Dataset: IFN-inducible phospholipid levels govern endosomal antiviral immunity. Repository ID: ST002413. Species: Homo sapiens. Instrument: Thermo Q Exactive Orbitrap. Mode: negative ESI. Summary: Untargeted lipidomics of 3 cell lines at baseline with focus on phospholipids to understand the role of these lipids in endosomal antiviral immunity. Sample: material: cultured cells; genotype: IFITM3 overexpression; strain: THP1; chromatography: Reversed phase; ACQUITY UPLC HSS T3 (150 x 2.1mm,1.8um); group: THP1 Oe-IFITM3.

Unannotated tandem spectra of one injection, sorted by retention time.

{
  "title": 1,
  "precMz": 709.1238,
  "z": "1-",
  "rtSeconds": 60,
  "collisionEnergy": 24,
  "ions": [[306.078, 100], [362.051, 52], [307.079, 27], [611.147, 21], [416.386, 18], [272.092, 17], [280.921, 17], [613.760, 16]]
}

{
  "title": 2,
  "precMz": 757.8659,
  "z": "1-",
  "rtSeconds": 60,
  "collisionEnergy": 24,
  "ions": [[194.946, 100], [562.908, 86], [561.908, 80], [753.155, 53], [213.072, 52], [107.063, 47], [60.990, 40], [54.009, 40]]
}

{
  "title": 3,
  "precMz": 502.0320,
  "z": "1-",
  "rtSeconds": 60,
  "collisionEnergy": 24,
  "ions": [[306.077, 100], [307.081, 14], [272.091, 9], [402.996, 7], [254.079, 4], [288.067, 4], [143.046, 3], [96.968, 3]]
}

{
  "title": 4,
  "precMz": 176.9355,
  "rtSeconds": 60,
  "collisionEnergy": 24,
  "ions": [[78.958, 100], [176.936, 46], [158.925, 34]]
}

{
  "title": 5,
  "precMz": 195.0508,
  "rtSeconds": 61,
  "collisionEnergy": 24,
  "ions": [[96.968, 100], [78.958, 13], [176.936, 11], [195.051, 7], [158.925, 3]]
}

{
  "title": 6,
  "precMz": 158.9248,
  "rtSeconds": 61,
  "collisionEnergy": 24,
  "ions": [[158.925, 100], [78.958, 42], [74.023, 12], [99.925, 8], [116.034, 4], [98.024, 3], [96.968, 3], [115.920, 3], [116.928, 2], [70.028, 2], [157.123, 2], [97.065, 2]]
}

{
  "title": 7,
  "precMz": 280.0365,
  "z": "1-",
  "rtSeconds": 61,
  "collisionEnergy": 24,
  "ions": [[96.968, 100], [78.958, 10]]
}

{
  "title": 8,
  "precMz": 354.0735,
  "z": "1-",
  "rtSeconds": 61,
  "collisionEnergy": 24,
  "ions": [[96.968, 100], [78.958, 9], [92.927, 5], [278.859, 4]]
}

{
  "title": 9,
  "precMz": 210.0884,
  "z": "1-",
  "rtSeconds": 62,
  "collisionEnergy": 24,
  "ions": [[92.927, 100], [94.924, 45], [78.958, 10], [96.968, 4], [178.859, 3]]
}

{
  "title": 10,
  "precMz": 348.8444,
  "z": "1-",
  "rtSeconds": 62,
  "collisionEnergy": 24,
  "ions": [[78.958, 100], [96.968, 50], [347.063, 41], [92.927, 21], [182.057, 15], [94.924, 10], [309.970, 9], [211.002, 6], [80.962, 6], [156.925, 4], [135.030, 3], [113.024, 3], [154.927, 3], [150.979, 3], [98.973, 3], [212.005, 3], [192.992, 3]]
}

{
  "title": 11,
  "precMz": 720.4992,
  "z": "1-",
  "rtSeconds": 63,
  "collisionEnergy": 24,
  "ions": [[92.927, 100], [94.924, 71], [268.802, 16], [152.883, 12], [150.886, 11], [270.799, 10], [96.921, 9], [266.805, 7], [210.843, 6], [492.679, 4], [272.796, 4], [212.840, 3], [432.724, 3], [208.845, 3], [550.631, 3]]
}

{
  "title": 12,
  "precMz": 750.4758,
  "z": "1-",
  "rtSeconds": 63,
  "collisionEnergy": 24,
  "ions": [[92.927, 100], [94.924, 78], [268.802, 19], [266.805, 13], [152.883, 13], [270.798, 12], [150.886, 11], [96.921, 11], [210.843, 7], [326.761, 6], [208.845, 5], [154.880, 4], [212.840, 4], [92.076, 3]]
}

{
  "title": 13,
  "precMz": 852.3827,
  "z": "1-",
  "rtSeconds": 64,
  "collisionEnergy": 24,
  "ions": [[92.927, 100], [94.924, 62], [268.802, 23], [266.804, 14], [96.921, 11], [150.886, 11], [210.842, 9], [270.800, 9], [152.883, 8], [292.846, 8], [116.971, 7], [208.845, 6], [326.761, 6], [232.891, 5], [290.849, 4], [314.895, 3]]
}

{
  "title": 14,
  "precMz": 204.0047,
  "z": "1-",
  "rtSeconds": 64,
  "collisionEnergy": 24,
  "ions": [[145.061, 100], [146.045, 55], [92.927, 10], [128.035, 9], [168.028, 8], [127.051, 8], [92.074, 6], [121.028, 5], [78.958, 4], [118.969, 3], [147.049, 3]]
}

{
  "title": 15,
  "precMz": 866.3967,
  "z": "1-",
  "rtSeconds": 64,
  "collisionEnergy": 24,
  "ions": [[92.927, 100], [94.924, 69], [268.801, 16], [116.971, 15], [292.846, 13], [96.921, 12], [150.886, 11], [270.799, 10], [266.805, 10], [316.890, 10], [290.849, 9], [152.883, 9], [232.891, 9], [210.842, 9], [234.886, 8], [314.893, 7], [208.845, 6], [328.758, 5], [118.969, 5], [538.774, 4], [174.931, 4], [102.956, 4]]
}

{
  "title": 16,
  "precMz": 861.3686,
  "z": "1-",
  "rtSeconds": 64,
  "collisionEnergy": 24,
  "ions": [[92.927, 100], [94.924, 69], [116.971, 18], [268.802, 14], [266.805, 12], [270.799, 12], [96.921, 11], [150.886, 10], [292.847, 8], [210.842, 8], [208.845, 7], [152.883, 7], [232.891, 5], [118.969, 5], [272.796, 5], [92.072, 4], [234.888, 4], [154.880, 4], [488.687, 4], [141.016, 4], [290.850, 4], [326.762, 4]]
}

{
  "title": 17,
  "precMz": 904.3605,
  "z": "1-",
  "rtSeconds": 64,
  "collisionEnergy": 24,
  "ions": [[92.927, 100], [94.924, 66], [116.972, 21], [270.799, 12], [268.802, 11], [292.847, 10], [150.886, 9], [96.921, 9], [210.842, 8], [294.843, 7], [152.883, 7], [92.075, 6], [234.887, 5], [266.806, 5], [314.892, 5], [102.956, 5], [118.969, 5], [212.840, 5], [208.845, 4], [272.795, 4], [316.892, 4], [256.934, 4]]
}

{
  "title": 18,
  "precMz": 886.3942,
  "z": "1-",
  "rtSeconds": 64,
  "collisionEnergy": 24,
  "ions": [[92.927, 100], [94.924, 63], [116.971, 32], [268.802, 17], [96.921, 11], [266.805, 10], [292.846, 10], [150.885, 10], [118.968, 9], [141.016, 8], [102.956, 8], [152.883, 7], [290.850, 7], [270.799, 7], [210.843, 7], [92.075, 6], [208.845, 5], [316.892, 5], [234.887, 5], [232.890, 4], [256.935, 4], [294.843, 4]]
}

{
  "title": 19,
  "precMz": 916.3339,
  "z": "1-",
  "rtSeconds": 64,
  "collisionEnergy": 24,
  "ions": [[92.927, 100], [94.924, 64], [116.971, 31], [340.935, 13], [268.802, 13], [118.969, 12], [96.921, 10], [258.932, 10], [102.956, 8], [292.848, 8], [141.016, 7], [208.846, 7], [266.805, 7], [150.886, 7], [152.883, 6], [290.850, 6], [270.798, 6], [210.843, 6], [294.842, 4], [272.796, 4], [256.934, 4], [362.983, 4]]
}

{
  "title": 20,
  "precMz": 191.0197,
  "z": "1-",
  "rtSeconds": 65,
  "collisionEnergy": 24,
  "ions": [[124.006, 100], [131.045, 82], [132.012, 75], [88.039, 61], [92.927, 54], [90.938, 32], [130.061, 31], [121.028, 30], [113.035, 15], [108.011, 15], [132.029, 15], [155.044, 14], [143.046, 14], [130.087, 14], [125.981, 13], [147.995, 12], [129.870, 11]]
}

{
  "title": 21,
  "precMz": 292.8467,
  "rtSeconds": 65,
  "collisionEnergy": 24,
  "ions": [[127.000, 100], [92.927, 51], [141.016, 45], [59.013, 34], [94.924, 26], [152.883, 6], [128.004, 5], [150.886, 5], [142.020, 4], [210.842, 4]]
}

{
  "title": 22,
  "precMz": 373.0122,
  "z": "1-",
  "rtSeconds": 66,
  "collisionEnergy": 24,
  "ions": [[127.000, 100], [141.016, 73], [59.012, 13], [209.004, 6], [128.004, 4], [142.020, 3]]
}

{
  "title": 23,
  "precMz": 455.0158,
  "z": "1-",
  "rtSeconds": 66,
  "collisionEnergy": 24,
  "ions": [[127.000, 100], [141.016, 98], [59.012, 14], [209.004, 13], [223.020, 7], [142.020, 4], [291.008, 4], [128.004, 4], [92.927, 3]]
}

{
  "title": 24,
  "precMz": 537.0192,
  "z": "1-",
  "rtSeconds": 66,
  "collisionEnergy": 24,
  "ions": [[141.016, 100], [127.000, 80], [209.004, 19], [223.020, 18], [291.008, 13], [59.012, 7], [305.024, 7], [92.927, 4], [142.020, 4]]
}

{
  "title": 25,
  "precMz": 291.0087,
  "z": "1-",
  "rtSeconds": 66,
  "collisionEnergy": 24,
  "ions": [[127.000, 100], [141.016, 46], [59.013, 30], [128.004, 4]]
}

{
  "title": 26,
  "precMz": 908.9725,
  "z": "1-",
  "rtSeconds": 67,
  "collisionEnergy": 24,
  "ions": [[141.016, 100], [116.971, 54], [305.024, 32], [280.979, 28], [223.020, 24], [362.983, 23], [266.964, 19], [127.000, 17], [118.969, 16], [387.028, 14], [348.968, 14], [198.975, 12], [291.008, 11], [102.956, 8], [92.927, 8], [444.986, 7], [282.975, 7], [316.891, 7], [94.924, 7], [209.004, 6], [340.935, 6], [338.939, 6]]
}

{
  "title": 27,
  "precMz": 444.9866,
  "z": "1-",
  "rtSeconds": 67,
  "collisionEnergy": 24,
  "ions": [[116.971, 100], [141.016, 11], [198.975, 8], [280.980, 3]]
}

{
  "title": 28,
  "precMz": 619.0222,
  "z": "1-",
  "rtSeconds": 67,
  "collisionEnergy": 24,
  "ions": [[141.016, 100], [127.000, 64], [223.020, 23], [291.008, 23], [209.004, 20], [305.024, 15], [59.012, 7], [373.011, 4], [142.019, 4]]
}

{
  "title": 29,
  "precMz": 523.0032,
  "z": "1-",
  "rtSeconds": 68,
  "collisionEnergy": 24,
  "ions": [[127.000, 100], [141.016, 55], [209.004, 21], [112.985, 20], [291.008, 12], [276.992, 8], [194.988, 8], [196.059, 7], [223.020, 6], [59.013, 5], [94.924, 3]]
}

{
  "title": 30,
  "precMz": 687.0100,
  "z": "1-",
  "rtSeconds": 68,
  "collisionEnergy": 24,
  "ions": [[127.000, 100], [141.016, 85], [291.008, 50], [209.004, 38], [223.020, 23], [276.993, 21], [305.024, 17], [112.985, 16], [194.988, 12], [373.011, 11], [358.997, 7], [94.924, 6], [118.968, 6], [196.059, 6], [59.012, 6], [292.013, 5], [116.972, 5], [128.004, 3], [258.932, 3], [142.020, 3]]
}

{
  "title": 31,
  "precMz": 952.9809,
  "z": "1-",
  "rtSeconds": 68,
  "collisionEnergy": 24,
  "ions": [[141.016, 100], [116.971, 82], [280.979, 80], [362.983, 74], [305.024, 44], [223.020, 34], [198.975, 26], [387.027, 25], [444.987, 22], [127.000, 13], [291.008, 10], [118.968, 9], [469.031, 8], [526.905, 7], [526.989, 6], [444.903, 5], [281.983, 5], [338.938, 5], [608.909, 5], [373.012, 5], [92.927, 4], [256.935, 4]]
}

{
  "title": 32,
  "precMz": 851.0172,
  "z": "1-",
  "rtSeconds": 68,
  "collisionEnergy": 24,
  "ions": [[141.016, 100], [127.000, 59], [291.008, 54], [305.024, 43], [116.971, 27], [209.004, 26], [373.011, 25], [223.020, 24], [276.992, 15], [387.027, 13], [118.969, 12], [358.997, 12], [280.979, 9], [258.932, 8], [194.989, 7], [94.924, 7], [340.935, 7], [362.982, 7], [282.978, 5], [338.939, 5], [112.985, 5], [92.927, 5]]
}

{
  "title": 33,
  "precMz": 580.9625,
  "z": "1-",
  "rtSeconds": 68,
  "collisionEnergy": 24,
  "ions": [[116.971, 100], [102.956, 77], [141.016, 29], [266.964, 26], [171.027, 26], [127.001, 20], [184.959, 16], [252.948, 13], [198.976, 11], [280.979, 10], [59.012, 9], [348.971, 8], [89.023, 7], [170.043, 6], [510.107, 6], [253.031, 6], [112.985, 5], [156.027, 5], [150.037, 5], [563.842, 5], [94.924, 5], [500.881, 5]]
}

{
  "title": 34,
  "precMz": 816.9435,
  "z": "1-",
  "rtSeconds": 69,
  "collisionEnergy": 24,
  "ions": [[141.016, 100], [305.024, 36], [223.020, 36], [127.000, 27], [116.971, 27], [92.927, 17], [291.008, 15], [256.934, 14], [338.937, 12], [209.004, 12], [280.980, 11], [59.013, 10], [387.026, 9], [324.923, 9], [142.019, 9], [118.968, 9], [198.976, 8], [92.075, 8], [373.011, 7], [362.984, 7], [102.956, 6], [307.031, 6]]
}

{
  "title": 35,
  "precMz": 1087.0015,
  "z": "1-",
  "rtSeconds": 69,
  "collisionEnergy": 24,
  "ions": [[141.016, 100], [305.024, 48], [362.983, 39], [280.979, 37], [116.971, 30], [387.027, 28], [223.020, 28], [127.000, 22], [291.008, 17], [348.968, 17], [444.985, 14], [198.976, 12], [373.010, 11], [469.029, 11], [266.965, 11], [526.990, 9], [430.969, 8], [551.035, 8], [209.005, 7], [455.015, 7], [142.020, 6], [537.016, 6]]
}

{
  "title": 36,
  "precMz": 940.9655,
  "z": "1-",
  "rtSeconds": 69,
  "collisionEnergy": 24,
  "ions": [[141.016, 100], [116.972, 46], [118.968, 39], [305.024, 37], [282.976, 33], [364.980, 31], [280.979, 31], [223.020, 29], [362.983, 25], [127.000, 23], [387.027, 17], [291.008, 16], [348.969, 13], [198.975, 13], [373.011, 11], [200.972, 11], [266.965, 10], [446.984, 8], [209.004, 7], [469.030, 7], [102.956, 7], [444.986, 7]]
}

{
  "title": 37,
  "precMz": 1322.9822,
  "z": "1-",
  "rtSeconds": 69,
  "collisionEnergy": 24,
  "ions": [[141.016, 100], [305.024, 54], [387.027, 37], [223.020, 34], [469.031, 19], [116.971, 16], [127.000, 15], [362.983, 15], [280.979, 13], [291.008, 12], [551.034, 11], [444.988, 9], [373.013, 8], [209.004, 7], [118.969, 7], [142.019, 6], [526.989, 6], [338.938, 5], [455.016, 5], [420.940, 5], [502.944, 5], [306.028, 4]]
}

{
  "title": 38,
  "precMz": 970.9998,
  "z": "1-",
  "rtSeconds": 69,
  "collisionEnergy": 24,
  "ions": [[141.016, 100], [305.024, 46], [387.028, 29], [116.971, 27], [223.020, 27], [280.979, 18], [127.001, 17], [362.982, 16], [118.968, 11], [469.028, 11], [282.977, 10], [291.009, 8], [198.975, 7], [444.985, 7], [364.980, 7], [373.012, 7], [338.938, 6], [209.005, 5], [142.020, 5], [306.029, 5], [266.964, 4], [256.935, 4]]
}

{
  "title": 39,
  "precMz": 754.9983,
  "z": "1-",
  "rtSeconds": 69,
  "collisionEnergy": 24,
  "ions": [[141.016, 100], [127.000, 37], [223.021, 20], [291.009, 17], [305.024, 17], [328.985, 16], [209.004, 15], [276.993, 15], [92.073, 14], [59.013, 14], [118.968, 12], [112.984, 11], [116.971, 11], [410.990, 10], [94.924, 10], [280.980, 7], [387.025, 7], [194.989, 5], [196.061, 5], [446.880, 5], [358.998, 5], [102.955, 5]]
}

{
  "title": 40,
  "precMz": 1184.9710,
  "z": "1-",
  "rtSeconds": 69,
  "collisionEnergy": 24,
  "ions": [[141.016, 100], [305.024, 49], [362.983, 37], [280.979, 37], [387.027, 33], [223.020, 33], [116.971, 24], [444.986, 19], [469.031, 16], [364.979, 15], [282.977, 14], [127.000, 14], [291.009, 13], [198.975, 11], [526.988, 10], [118.969, 9], [446.984, 8], [373.012, 8], [551.034, 8], [348.967, 8], [266.964, 7], [608.991, 6]]
}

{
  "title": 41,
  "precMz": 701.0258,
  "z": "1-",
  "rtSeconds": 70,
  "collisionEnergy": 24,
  "ions": [[141.016, 100], [127.000, 51], [291.008, 29], [223.020, 29], [305.024, 26], [209.004, 21], [373.012, 9], [59.012, 6], [387.026, 4], [142.020, 4]]
}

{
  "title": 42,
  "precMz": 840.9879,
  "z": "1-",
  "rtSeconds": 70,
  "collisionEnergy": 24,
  "ions": [[116.971, 100], [141.016, 81], [280.979, 72], [266.964, 44], [362.983, 42], [198.975, 34], [348.967, 31], [305.024, 27], [127.000, 25], [223.021, 24], [102.956, 18], [291.008, 18], [387.027, 14], [373.013, 12], [59.013, 10], [209.004, 10], [184.960, 10], [430.969, 9], [444.985, 9], [594.890, 4], [363.988, 4], [92.076, 3]]
}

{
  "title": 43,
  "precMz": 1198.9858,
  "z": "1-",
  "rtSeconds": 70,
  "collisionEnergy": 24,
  "ions": [[141.016, 100], [305.024, 48], [387.027, 34], [280.979, 32], [223.020, 30], [362.983, 30], [116.972, 24], [444.985, 17], [127.000, 17], [469.032, 14], [526.989, 12], [373.010, 9], [291.009, 8], [209.005, 8], [455.014, 8], [198.976, 8], [608.909, 7], [551.032, 7], [364.981, 7], [690.909, 7], [526.906, 6], [306.028, 5]]
}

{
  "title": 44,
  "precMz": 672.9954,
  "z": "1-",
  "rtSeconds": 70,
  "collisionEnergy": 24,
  "ions": [[141.016, 100], [127.000, 62], [276.994, 24], [328.984, 23], [59.013, 21], [112.984, 20], [291.008, 19], [209.004, 16], [246.982, 13], [223.021, 12], [194.988, 10], [358.997, 9], [94.924, 8], [118.968, 8], [305.025, 8], [446.882, 8], [96.921, 8], [436.036, 7], [326.922, 7], [610.095, 6], [364.893, 6], [354.032, 5]]
}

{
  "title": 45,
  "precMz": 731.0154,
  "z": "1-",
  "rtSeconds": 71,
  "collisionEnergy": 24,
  "ions": [[141.016, 100], [305.024, 37], [223.020, 33], [387.027, 10], [59.012, 5], [386.947, 4], [142.019, 4], [306.028, 3]]
}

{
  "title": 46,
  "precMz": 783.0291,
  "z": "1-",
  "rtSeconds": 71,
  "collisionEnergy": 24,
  "ions": [[141.016, 100], [127.000, 46], [305.024, 40], [291.008, 38], [223.020, 34], [209.004, 22], [373.012, 16], [387.027, 14], [59.012, 6], [306.028, 4], [454.931, 4], [468.947, 3], [142.020, 3], [536.935, 3]]
}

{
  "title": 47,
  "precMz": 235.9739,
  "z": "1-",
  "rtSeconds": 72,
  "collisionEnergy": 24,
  "ions": [[59.013, 100], [154.061, 13], [191.984, 9], [154.012, 6], [94.924, 6], [92.074, 6], [154.928, 5], [92.927, 5], [168.027, 5], [60.016, 3], [207.953, 3], [235.975, 3]]
}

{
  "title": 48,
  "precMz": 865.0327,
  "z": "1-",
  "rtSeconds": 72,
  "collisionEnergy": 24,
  "ions": [[141.016, 100], [305.024, 63], [291.008, 51], [127.000, 45], [223.020, 40], [373.011, 29], [387.027, 29], [209.004, 23], [468.950, 7], [536.937, 6], [455.013, 5], [454.934, 5], [306.029, 5], [550.953, 5], [469.018, 5], [116.971, 4], [386.950, 4], [142.019, 3], [292.012, 3]]
}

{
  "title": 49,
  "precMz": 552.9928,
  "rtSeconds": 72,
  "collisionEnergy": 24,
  "ions": [[141.016, 100], [223.020, 19], [127.000, 11], [305.024, 8], [142.020, 8], [59.012, 7]]
}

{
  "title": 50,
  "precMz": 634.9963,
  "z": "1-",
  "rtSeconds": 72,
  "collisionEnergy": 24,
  "ions": [[141.016, 100], [223.020, 25], [305.024, 16], [127.000, 13], [59.012, 8], [142.020, 8], [291.009, 6], [209.004, 6], [306.027, 3]]
}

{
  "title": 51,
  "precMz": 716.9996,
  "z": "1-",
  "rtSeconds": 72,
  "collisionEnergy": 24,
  "ions": [[141.016, 100], [305.024, 34], [223.020, 34], [127.000, 19], [291.008, 10], [209.004, 8], [387.027, 8], [142.019, 7], [59.012, 7], [386.946, 5], [306.028, 5], [468.950, 4], [224.023, 4]]
}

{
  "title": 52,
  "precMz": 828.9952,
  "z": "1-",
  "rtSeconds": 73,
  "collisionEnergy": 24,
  "ions": [[141.016, 100], [305.023, 44], [223.020, 34], [387.028, 16], [116.972, 14], [127.000, 11], [468.947, 10], [92.075, 10], [386.944, 8], [59.013, 8], [102.956, 7], [118.969, 5], [291.010, 5], [266.963, 4], [306.026, 4], [104.953, 4], [184.959, 3], [198.975, 3], [550.951, 3]]
}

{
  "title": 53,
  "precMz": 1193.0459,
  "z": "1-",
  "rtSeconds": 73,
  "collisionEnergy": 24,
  "ions": [[141.016, 100], [305.025, 63], [387.027, 54], [127.001, 53], [291.008, 38], [550.948, 35], [700.934, 30], [223.020, 29], [373.013, 27], [618.938, 26], [469.030, 22], [92.073, 20], [536.935, 16], [209.005, 15], [198.034, 14], [632.948, 14], [1189.130, 13], [523.387, 13], [275.049, 13], [521.228, 13], [759.060, 12], [168.049, 12]]
}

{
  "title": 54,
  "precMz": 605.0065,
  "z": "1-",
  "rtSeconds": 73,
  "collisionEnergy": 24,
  "ions": [[127.000, 100], [141.016, 61], [209.004, 26], [291.008, 25], [112.985, 16], [276.992, 12], [223.020, 11], [194.988, 8], [305.025, 7], [372.930, 6], [59.012, 6], [358.912, 3], [358.995, 3], [342.899, 3]]
}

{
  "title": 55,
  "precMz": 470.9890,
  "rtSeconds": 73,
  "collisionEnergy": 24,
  "ions": [[141.016, 100], [59.013, 13], [127.000, 12], [223.020, 9], [142.019, 8]]
}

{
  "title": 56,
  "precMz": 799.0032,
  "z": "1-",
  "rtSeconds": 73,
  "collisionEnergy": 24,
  "ions": [[141.016, 100], [305.024, 49], [223.020, 38], [127.000, 26], [291.008, 20], [387.027, 14], [209.004, 13], [468.947, 9], [373.010, 9], [142.020, 7], [306.029, 7], [386.946, 7], [454.930, 6], [59.013, 5], [550.952, 5], [92.075, 4], [388.032, 4], [372.929, 3]]
}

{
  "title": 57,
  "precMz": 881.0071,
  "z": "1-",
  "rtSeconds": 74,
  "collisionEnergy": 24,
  "ions": [[141.016, 100], [305.024, 59], [223.020, 34], [127.000, 31], [291.009, 31], [387.027, 29], [468.947, 17], [536.932, 13], [373.012, 13], [386.943, 13], [209.004, 12], [454.930, 10], [550.952, 9], [372.928, 8], [306.027, 5], [618.935, 5], [388.029, 5], [551.950, 5], [312.670, 4], [469.034, 4], [92.073, 4], [775.981, 4]]
}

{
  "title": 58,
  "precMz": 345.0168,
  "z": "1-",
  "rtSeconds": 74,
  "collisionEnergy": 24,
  "ions": [[141.016, 100], [112.985, 33], [127.000, 32], [59.013, 18], [260.891, 12], [142.020, 4], [99.005, 4], [78.958, 4]]
}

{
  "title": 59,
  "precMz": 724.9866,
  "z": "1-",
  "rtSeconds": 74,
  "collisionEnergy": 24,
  "ions": [[314.969, 100], [328.986, 94], [396.974, 48], [246.983, 40], [386.944, 40], [116.972, 35], [410.987, 33], [127.001, 29], [141.016, 24], [232.968, 20], [540.234, 17], [389.207, 16], [609.899, 16], [121.077, 14], [59.012, 14], [301.126, 14], [529.656, 14], [115.941, 13], [121.041, 13]]
}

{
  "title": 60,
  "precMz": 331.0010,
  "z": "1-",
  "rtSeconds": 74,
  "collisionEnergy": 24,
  "ions": [[127.000, 100], [141.016, 56], [260.892, 17], [59.012, 17], [112.984, 15], [250.032, 7], [168.027, 4], [246.982, 4], [128.003, 3]]
}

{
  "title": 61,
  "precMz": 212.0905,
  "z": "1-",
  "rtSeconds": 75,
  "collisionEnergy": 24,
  "ions": [[130.086, 100], [131.082, 24], [59.013, 24], [145.097, 11], [145.061, 11], [127.000, 10], [131.045, 10], [128.004, 9], [88.039, 9], [131.090, 8], [168.920, 6], [154.062, 5], [130.061, 5], [129.055, 4], [92.926, 4], [113.034, 3]]
}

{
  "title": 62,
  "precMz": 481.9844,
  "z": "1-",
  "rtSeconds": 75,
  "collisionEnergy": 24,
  "ions": [[127.000, 100], [141.016, 88], [235.975, 49], [112.984, 41], [234.977, 33], [318.850, 26], [232.966, 19], [59.012, 17], [200.954, 16], [92.072, 13], [158.925, 12], [382.846, 12], [302.782, 11], [385.307, 11], [154.193, 11], [270.161, 11], [135.939, 10], [92.077, 10], [68.972, 8], [50.955, 8]]
}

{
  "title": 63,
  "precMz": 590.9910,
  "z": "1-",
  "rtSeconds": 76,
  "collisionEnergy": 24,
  "ions": [[141.016, 100], [328.985, 62], [127.000, 58], [246.981, 47], [112.985, 34], [342.897, 25], [92.076, 20], [59.013, 18], [358.913, 16], [223.020, 15], [326.230, 14], [290.926, 14], [276.992, 13], [487.998, 12], [488.950, 12], [268.239, 11], [497.321, 11]]
}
